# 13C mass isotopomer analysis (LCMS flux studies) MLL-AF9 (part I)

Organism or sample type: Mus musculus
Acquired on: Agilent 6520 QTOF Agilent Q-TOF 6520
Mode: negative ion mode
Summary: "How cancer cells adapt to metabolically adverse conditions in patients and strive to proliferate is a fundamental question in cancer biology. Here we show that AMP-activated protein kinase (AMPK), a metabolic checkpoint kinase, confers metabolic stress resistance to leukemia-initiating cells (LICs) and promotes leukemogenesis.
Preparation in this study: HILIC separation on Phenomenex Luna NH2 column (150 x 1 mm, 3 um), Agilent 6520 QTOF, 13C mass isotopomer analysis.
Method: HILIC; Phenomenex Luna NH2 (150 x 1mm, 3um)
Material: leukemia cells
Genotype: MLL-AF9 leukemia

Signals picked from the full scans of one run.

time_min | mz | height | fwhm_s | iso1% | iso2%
10.50 | 367.242 | 6.4e3 | 121 | - | -
10.55 | 441.131 | 3.9e4 | 357 | - | -
10.60 | 203.066 | 1.2e4 | 95 | - | -
10.68 | 187.071 | 1.3e4 | 79 | 11 | -
10.78 | 245.042 | 1.4e4 | 27 | 11 | -
11.00 | 141.016 | 4.5e4 | 57 | - | -
11.01 | 59.014 | 1.1e4 | 65 | - | -
11.05 | 268.800 | 8.1e3 | 42 | - | -
11.13 | 135.029 | 2.2e4 | 37 | - | -
11.23 | 350.108 | 1.1e4 | 27 | - | -
11.46 | 151.025 | 1.5e5 | 32 | 7 | 1
11.66 | 245.042 | 1.2e5 | 8 | 7 | -
11.68 | 191.066 | 8.1e3 | 8 | - | -
11.73 | 233.077 | 7.3e3 | 9 | - | -
11.76 | 195.049 | 9.2e4 | 8 | 8 | 2
11.78 | 299.023 | 1.4e4 | 9 | 12 | -
11.81 | 258.920 | 1.1e4 | 133 | - | -
11.93 | 308.097 | 7.9e4 | 10 | 13 | 3
12.03 | 195.049 | 3.4e4 | 9 | 8 | -
12.06 | 290.087 | 3.5e4 | 9 | 14 | 4
12.06 | 326.063 | 1.4e4 | 7 | - | -
12.31 | 267.071 | 8.9e3 | 8 | - | -
12.36 | 287.051 | 3.2e4 | 9 | 15 | 6
12.36 | 111.019 | 1.5e4 | 8 | 11 | 7
12.38 | 283.067 | 1.8e4 | 8 | 9 | -
12.38 | 794.547 | 9.2e3 | 151 | - | -
12.38 | 274.140 | 6.9e3 | 13 | 17 | -
12.40 | 193.035 | 1.0e4 | 6 | 8 | -
12.55 | 131.082 | 1.1e4 | 32 | - | -
12.56 | 333.059 | 1.6e4 | 8 | 10 | -
12.61 | 167.020 | 1.0e5 | 7 | 7 | 1
12.63 | 173.103 | 4.7e4 | 34 | - | -
12.75 | 287.049 | 7.4e4 | 7 | 9 | -
12.75 | 115.003 | 3.1e4 | 8 | 4 | -
12.75 | 189.988 | 1.2e4 | 9 | 6 | 39
12.75 | 154.011 | 8.4e3 | 8 | - | -
12.75 | 71.014 | 7.6e3 | 9 | - | -
12.75 | 309.030 | 6.7e3 | 6 | 10 | -
12.76 | 132.030 | 4.9e5 | 8 | 5 | 1
12.76 | 114.019 | 1.2e4 | 8 | - | -
12.76 | 88.041 | 1.2e4 | 9 | 6 | -
12.81 | 301.064 | 3.8e4 | 6 | 12 | -
12.88 | 146.045 | 1.1e6 | 9 | 6 | 1
12.88 | 128.035 | 1.5e5 | 10 | 7 | 1
12.88 | 315.080 | 7.1e4 | 8 | 13 | 3
12.88 | 204.003 | 2.4e4 | 12 | 8 | 41
12.88 | 168.027 | 2.3e4 | 11 | 7 | -
12.88 | 337.061 | 1.4e4 | 8 | 16 | -
12.88 | 102.055 | 1.1e4 | 8 | 6 | -
12.93 | 616.234 | 1.1e4 | 129 | 32 | -
13.08 | 574.495 | 1.2e4 | 43 | 44 | 40
13.13 | 441.131 | 2.1e4 | 69 | - | -
13.13 | 443.129 | 9.2e3 | 69 | - | -
13.15 | 540.052 | 1.2e4 | 9 | 17 | 5
13.18 | 442.133 | 7.1e3 | 70 | - | -
13.20 | 523.076 | 4.9e4 | 9 | 19 | 36
13.20 | 545.057 | 9.9e3 | 9 | 18 | -
13.21 | 487.098 | 1.2e4 | 9 | 19 | -
13.21 | 473.082 | 1.1e4 | 7 | 16 | 5
13.21 | 428.025 | 8.9e3 | 9 | 18 | 5
13.36 | 519.108 | 1.1e4 | 66 | - | -
13.43 | 903.463 | 1.7e4 | 21 | 98 | -
13.51 | 325.030 | 7.2e3 | 70 | 24 | -
13.55 | 904.969 | 7.1e3 | 24 | 17 | -
13.60 | 247.040 | 8.9e3 | 70 | - | -
13.71 | 208.933 | 9.6e3 | 68 | - | -
13.73 | 343.090 | 6.8e3 | 9 | 13 | -
13.83 | 258.920 | 1.0e4 | 73 | - | -
13.85 | 232.923 | 1.2e4 | 67 | - | -
13.86 | 467.276 | 6.9e3 | 21 | 31 | -
13.88 | 409.235 | 3.8e4 | 11 | 21 | 5
13.90 | 249.049 | 1.2e4 | 13 | - | -
13.93 | 445.052 | 8.5e4 | 8 | 14 | 3
13.95 | 289.114 | 5.4e4 | 8 | 14 | 2
13.95 | 311.096 | 6.6e3 | 8 | 11 | -
13.96 | 258.037 | 1.0e4 | 6 | - | -
13.96 | 271.103 | 6.9e3 | 8 | - | -
14.00 | 395.255 | 6.9e4 | 10 | 22 | 4
14.00 | 272.054 | 9.6e3 | 6 | - | -
14.03 | 644.314 | 7.3e3 | 9 | 78 | -
14.05 | 634.245 | 7.5e3 | 128 | - | -
14.06 | 168.042 | 3.7e4 | 13 | 5 | -
14.08 | 218.034 | 9.1e3 | 12 | - | -
14.10 | 423.287 | 1.5e4 | 12 | 24 | 6
14.10 | 242.078 | 6.6e3 | 27 | - | -
14.15 | 824.380 | 2.0e5 | 8 | 41 | 12
14.15 | 491.726 | 7.1e3 | 7 | 59 | -
14.16 | 984.465 | 2.2e4 | 8 | 51 | 18
14.18 | 854.390 | 2.1e4 | 8 | 44 | 13
14.18 | 344.031 | 6.7e3 | 20 | - | -
14.20 | 796.226 | 7.2e3 | 10 | 31 | -
14.23 | 306.075 | 1.7e6 | 15 | 13 | 6
14.23 | 272.088 | 6.9e4 | 15 | 13 | -
14.23 | 328.057 | 5.5e4 | 18 | 15 | 6
14.23 | 635.141 | 3.0e4 | 12 | 27 | 16
14.23 | 143.045 | 1.7e4 | 16 | 10 | -
14.23 | 228.098 | 1.1e4 | 16 | - | -
14.23 | 260.088 | 7.5e3 | 17 | - | -
14.25 | 353.048 | 3.2e4 | 7 | - | -
14.25 | 128.034 | 1.3e4 | 17 | - | -
14.25 | 288.065 | 9.4e3 | 16 | - | -
14.25 | 660.131 | 6.6e3 | 7 | 36 | 20
14.26 | 643.294 | 7.1e3 | 8 | 34 | 15
14.28 | 354.051 | 1.3e4 | 19 | 27 | -
14.28 | 254.077 | 9.2e3 | 16 | 18 | -
14.33 | 615.263 | 7.0e3 | 8 | - | -
14.33 | 616.235 | 6.4e3 | 99 | - | -
14.35 | 454.109 | 3.9e4 | 12 | 24 | 13
14.38 | 140.011 | 1.4e4 | 11 | - | -
14.40 | 259.128 | 1.1e4 | 9 | - | -
14.40 | 274.087 | 8.3e3 | 14 | - | -
14.41 | 229.134 | 1.2e4 | 7 | 16 | -
14.43 | 318.075 | 2.7e4 | 16 | - | -
14.45 | 245.113 | 3.6e4 | 8 | - | -
14.46 | 293.113 | 1.4e4 | 7 | 18 | -
14.50 | 231.098 | 2.6e4 | 5 | 12 | -
14.50 | 279.098 | 8.9e3 | 7 | 15 | 7
14.51 | 171.040 | 1.0e4 | 5 | - | -
14.51 | 217.085 | 9.8e3 | 6 | - | -
14.53 | 203.067 | 1.6e4 | 6 | - | -
14.55 | 257.078 | 1.8e4 | 6 | - | -
14.56 | 247.093 | 9.3e3 | 7 | - | -
14.58 | 231.063 | 2.5e4 | 6 | - | -
14.58 | 243.062 | 1.9e4 | 7 | 13 | -
14.60 | 188.055 | 5.9e4 | 6 | 17 | 3
14.60 | 261.073 | 1.9e4 | 7 | - | -
14.60 | 233.077 | 1.5e4 | 8 | - | -
14.60 | 329.033 | 7.5e3 | 8 | - | -
14.61 | 218.066 | 1.2e5 | 7 | - | -
14.63 | 130.049 | 3.5e4 | 8 | - | -
14.63 | 187.095 | 1.3e4 | 10 | - | -
14.65 | 174.039 | 1.6e5 | 7 | 11 | 2
14.65 | 161.044 | 2.0e4 | 6 | 9 | -
14.65 | 204.049 | 1.4e4 | 6 | - | -
14.68 | 147.028 | 1.3e5 | 6 | 5 | 1
14.68 | 129.018 | 4.1e4 | 6 | - | -
14.68 | 112.039 | 9.6e3 | 7 | 12 | -
14.68 | 251.002 | 8.2e3 | 5 | 14 | -
14.73 | 289.036 | 1.9e4 | 4 | - | -
14.76 | 117.018 | 4.4e4 | 9 | 5 | -
14.78 | 135.018 | 7.5e3 | 13 | - | -
14.81 | 386.968 | 2.2e4 | 10 | 20 | 12
14.81 | 289.020 | 1.2e4 | 7 | - | -
14.83 | 133.014 | 5.8e5 | 14 | 5 | -
14.83 | 275.021 | 1.8e5 | 10 | 9 | 3
14.83 | 115.003 | 1.6e5 | 14 | 6 | -
14.83 | 308.991 | 8.5e4 | 10 | 14 | 7
14.83 | 274.024 | 4.0e4 | 11 | - | -
14.83 | 174.970 | 9.2e3 | 11 | - | -
14.85 | 71.014 | 3.2e4 | 14 | 5 | -
14.90 | 613.139 | 4.5e4 | 8 | 25 | 7
14.96 | 236.987 | 2.5e4 | 11 | 14 | 7
14.96 | 235.993 | 6.6e3 | 8 | - | -
15.00 | 129.019 | 5.2e4 | 10 | 6 | -
15.00 | 85.030 | 1.5e4 | 10 | - | -
15.03 | 378.096 | 1.3e4 | 8 | 15 | 13
15.05 | 314.964 | 6.6e3 | 14 | 22 | -
15.06 | 628.055 | 4.7e4 | 8 | 21 | 6
15.06 | 253.039 | 6.8e3 | 7 | - | -
15.08 | 606.075 | 1.0e6 | 7 | 19 | 5
15.08 | 302.532 | 1.3e4 | 9 | 24 | -
15.08 | 563.068 | 1.2e4 | 8 | 23 | -
15.08 | 644.029 | 6.9e3 | 9 | - | -
15.10 | 784.149 | 1.3e4 | 8 | 37 | 12
15.10 | 684.050 | 1.0e4 | 7 | - | -
15.10 | 384.983 | 7.7e3 | 8 | - | -
15.13 | 587.028 | 1.9e4 | 8 | - | -
15.13 | 535.036 | 1.5e4 | 7 | - | -
15.13 | 323.028 | 7.6e3 | 8 | - | -
15.15 | 565.047 | 4.4e5 | 7 | 17 | 4
15.16 | 171.006 | 5.6e4 | 9 | - | -
15.16 | 174.939 | 2.3e4 | 8 | - | -
15.16 | 326.978 | 1.8e4 | 8 | 10 | -
15.20 | 356.987 | 1.1e4 | 8 | - | -
15.21 | 300.048 | 2.1e4 | 9 | 13 | -
15.21 | 382.100 | 1.4e4 | 9 | 19 | -
15.21 | 356.990 | 1.1e4 | 12 | - | -
15.21 | 252.914 | 7.1e3 | 10 | - | -
15.25 | 229.011 | 7.6e4 | 9 | 7 | -
15.25 | 289.032 | 3.2e4 | 10 | 10 | -
15.25 | 425.079 | 1.4e4 | 8 | 18 | 11
15.25 | 175.042 | 7.2e3 | 87 | - | -
15.25 | 319.043 | 7.2e3 | 8 | - | -
15.26 | 288.949 | 3.5e4 | 7 | 16 | 12
15.26 | 96.969 | 1.0e4 | 24 | - | -
15.26 | 287.952 | 9.7e3 | 8 | - | -
15.26 | 198.954 | 9.0e3 | 8 | - | -
15.30 | 259.021 | 9.0e4 | 11 | 8 | 3
15.36 | 322.044 | 1.3e5 | 8 | - | -
15.36 | 373.099 | 9.0e4 | 8 | 16 | 3
15.36 | 324.944 | 6.4e3 | 22 | 17 | -
15.38 | 121.029 | 9.8e3 | 8 | - | -
15.38 | 543.096 | 6.7e3 | 7 | 22 | 9
15.40 | 646.080 | 1.3e4 | 6 | - | -
15.40 | 697.137 | 8.5e3 | 6 | 29 | -
15.41 | 380.987 | 1.2e4 | 8 | - | -
15.43 | 323.028 | 4.2e5 | 8 | 11 | 3
15.43 | 647.065 | 4.8e4 | 6 | 22 | 6
15.43 | 401.005 | 3.8e4 | 8 | 18 | -
15.43 | 493.026 | 2.3e4 | 8 | 17 | 6
